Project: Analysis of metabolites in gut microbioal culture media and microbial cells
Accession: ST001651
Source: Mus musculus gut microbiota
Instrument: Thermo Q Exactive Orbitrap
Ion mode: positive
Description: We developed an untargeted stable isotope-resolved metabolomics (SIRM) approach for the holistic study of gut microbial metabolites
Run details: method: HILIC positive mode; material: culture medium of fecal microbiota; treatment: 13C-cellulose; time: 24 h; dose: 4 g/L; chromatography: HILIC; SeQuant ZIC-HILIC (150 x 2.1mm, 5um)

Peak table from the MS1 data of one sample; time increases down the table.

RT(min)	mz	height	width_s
12.65	131.1086	8.4e5	16
12.65	131.1291	4.5e5	10
12.67	131.1108	1.8e6	9
12.67	131.1585	1.5e6	9
12.67	102.0827	1.3e6	24
12.67	155.0925	7.9e5	26
12.67	131.0763	7.7e5	6
12.67	115.0886	5.2e5	19
12.67	130.9684	4.4e5	9
12.70	134.1215	1.2e6	24
12.72	114.0873	8.5e5	13
12.74	76.0763	4.2e6	4
12.74	119.1090	1.9e6	20
12.74	114.0957	7.2e5	24
12.74	101.0794	4.8e5	33
12.77	133.1299	9.9e5	16
12.77	131.1274	5.7e5	14
12.79	73.0848	8.1e5	36
12.79	131.1052	4.5e5	11
12.82	131.1136	3.5e6	19
12.82	183.1126	9.1e5	29
12.82	109.0763	8.6e5	21
12.84	131.0766	6.9e5	6
12.86	76.0763	2.5e6	10
12.91	86.0969	1.0e6	41
12.91	135.1015	1.0e6	295
12.91	260.1962	4.8e5	16
12.96	76.0948	1.2e6	33
13.01	102.1280	1.4e6	72
13.03	144.0806	2.0e6	9
13.03	73.0849	6.7e5	9
13.08	100.0760	3.7e6	11
13.08	349.9847	8.8e5	11
13.10	303.9971	8.4e5	13
13.10	87.0922	4.6e5	13
13.22	89.0714	6.1e5	19
13.34	243.1335	4.4e5	27
13.39	129.1023	1.3e6	30
13.41	215.0925	3.5e6	47
13.41	100.0760	3.3e6	14
13.41	138.0912	2.0e6	14
13.41	395.1772	1.5e6	17
13.41	76.0948	1.2e6	60
13.41	122.0965	1.0e6	238
13.53	100.1124	1.8e6	13
13.53	93.1212	7.7e5	76
13.53	252.1701	5.1e5	22
13.63	130.0498	7.7e5	13
13.65	100.0760	3.5e6	7
13.65	100.1124	2.6e6	7
13.68	133.1245	2.4e6	11
13.68	161.1071	1.6e6	47
13.68	300.1945	1.5e6	120
13.70	138.0912	1.9e6	20
13.70	175.1436	1.5e6	16
13.70	175.0864	6.3e5	49
13.72	173.1395	1.7e6	29
13.80	327.9969	6.3e5	13
13.84	213.1230	2.5e6	36
13.84	114.0915	2.0e6	17
13.84	99.0920	6.0e5	17
13.87	238.1546	4.7e5	39
13.99	100.0760	3.7e6	29
13.99	133.1245	2.2e6	29
14.03	183.1126	1.1e6	30
14.03	411.2261	5.9e5	29
14.06	222.1208	7.3e5	30
14.08	285.6709	1.2e6	16
14.08	76.0948	1.2e6	6
14.08	148.1717	9.3e5	77
14.13	130.0862	3.8e6	7
14.15	128.0706	1.4e6	9
14.15	186.1235	8.6e5	22
14.15	129.1386	4.5e5	93
14.18	138.0912	2.0e6	27
14.18	117.1024	1.1e6	29
14.20	113.1075	8.3e5	126
14.20	156.1494	6.5e5	123
14.20	213.1810	5.6e5	14
14.20	208.1644	5.0e5	13
14.27	129.1022	2.6e6	13
14.27	169.0941	6.7e5	14
14.27	273.1550	5.8e5	19
14.27	84.0813	5.2e5	20
14.30	128.0706	1.9e6	17
14.35	100.0760	3.7e6	21
14.37	146.1650	4.1e6	95
14.37	138.0912	2.0e6	16
14.37	158.1650	5.9e5	122
14.39	238.1181	1.3e6	14
14.46	102.1280	1.6e6	54
14.46	291.1512	1.1e6	29
14.46	135.1015	8.7e5	90
14.46	188.1391	4.8e5	24
14.49	131.1178	1.8e6	17
14.51	113.1075	9.9e5	33
14.51	111.0919	4.5e5	118
14.54	149.0048	2.6e6	6
14.54	205.0672	2.1e6	20
14.54	138.0912	1.9e6	10
14.54	73.0785	5.0e5	27
14.56	118.0864	4.1e6	171
14.56	401.1181	8.8e5	10
14.58	89.1078	4.9e6	6
14.58	259.1139	2.5e6	16
14.58	104.0709	9.9e5	26
14.58	317.0795	5.8e5	19
14.58	410.9460	5.0e5	10
14.61	279.9753	1.1e6	11
14.61	203.0515	6.3e5	17
14.61	334.0221	5.4e5	17
14.61	289.0702	5.1e5	14
14.61	176.9612	4.9e5	11
14.61	198.1234	4.7e5	16
14.61	309.0202	4.6e5	14
14.68	231.0827	1.3e6	17
14.68	303.0638	1.0e6	17
14.68	72.0836	8.5e5	23
14.68	172.1078	5.2e5	16
14.70	215.6545	1.6e6	20
14.70	552.9552	5.3e5	11
14.70	122.0812	5.3e5	14
14.75	100.0760	3.2e6	6
14.80	86.0969	1.1e6	13
14.82	100.0760	3.5e6	32
14.82	62.0609	1.7e6	11
14.82	118.1227	4.6e5	23
14.85	189.1594	2.5e6	14
14.85	243.1334	7.1e5	72
14.85	209.1281	5.5e5	13
14.85	298.1866	5.4e5	16
14.87	116.0707	1.6e6	9
14.87	249.1572	6.3e5	17
14.97	133.0971	2.5e6	17
14.97	62.0609	2.2e6	9
14.99	116.0707	2.5e6	13
14.99	102.1280	1.7e6	13
14.99	115.0867	5.9e5	17
14.99	70.0659	5.5e5	69
14.99	319.1791	4.9e5	24
15.01	138.0912	1.9e6	17
15.01	300.1944	1.3e6	57
15.01	86.0969	1.0e6	22
15.01	93.1212	7.7e5	166
15.04	90.0918	1.7e6	11
15.04	114.0551	4.4e5	23
15.09	130.0498	8.1e5	76
15.11	520.9833	6.8e5	14
15.18	132.1018	2.9e6	20
15.18	73.0848	8.5e5	30
15.18	531.9371	7.2e5	17
15.18	441.2366	6.2e5	23
15.18	134.0855	4.4e5	9
15.21	162.1235	4.9e5	19
15.25	133.5841	3.7e6	10
15.28	102.1280	1.5e6	16
15.28	169.0969	1.3e6	9
15.28	134.0858	7.1e5	17
15.30	125.0710	9.5e5	22
15.30	113.1075	8.3e5	9
15.30	195.0874	5.0e5	22
15.30	249.1340	4.4e5	20
15.35	86.0969	8.6e5	17
15.35	135.1014	8.5e5	19
15.37	100.0760	3.3e6	9
15.37	246.1807	2.4e6	17
15.37	90.0918	1.7e6	19
15.37	113.1075	9.4e5	10
15.37	288.1423	5.1e5	22
15.40	146.1650	4.8e6	39
15.40	397.2105	1.0e6	16
15.40	499.9651	8.3e5	16
15.40	208.1053	7.9e5	17
15.40	144.1017	6.0e5	29
15.42	169.0969	1.9e6	14
15.42	161.1282	1.5e6	29
15.42	167.0813	1.2e6	34
15.47	102.1280	1.5e6	10
15.52	100.0760	3.3e6	24
15.52	132.1018	2.8e6	16
15.52	102.1281	1.3e6	7
15.52	319.1604	6.3e5	23
15.54	113.1075	9.4e5	6
15.54	86.0605	5.9e5	39
15.56	174.1235	6.1e5	19
15.59	76.0948	1.0e6	9
15.61	207.1125	1.6e6	16
15.61	228.1702	5.8e5	20
15.61	204.1128	4.7e5	17
15.64	130.0498	7.5e5	23
15.68	175.1438	3.7e6	6
15.68	132.1018	2.1e6	7
15.68	112.0871	6.8e5	13
15.73	188.1391	9.0e5	14
15.76	189.1343	3.3e6	17
15.76	73.0848	6.4e5	19
15.76	117.1024	5.4e5	26
15.85	265.1265	1.9e6	29
15.85	102.1280	1.5e6	14
15.85	86.0969	8.8e5	39
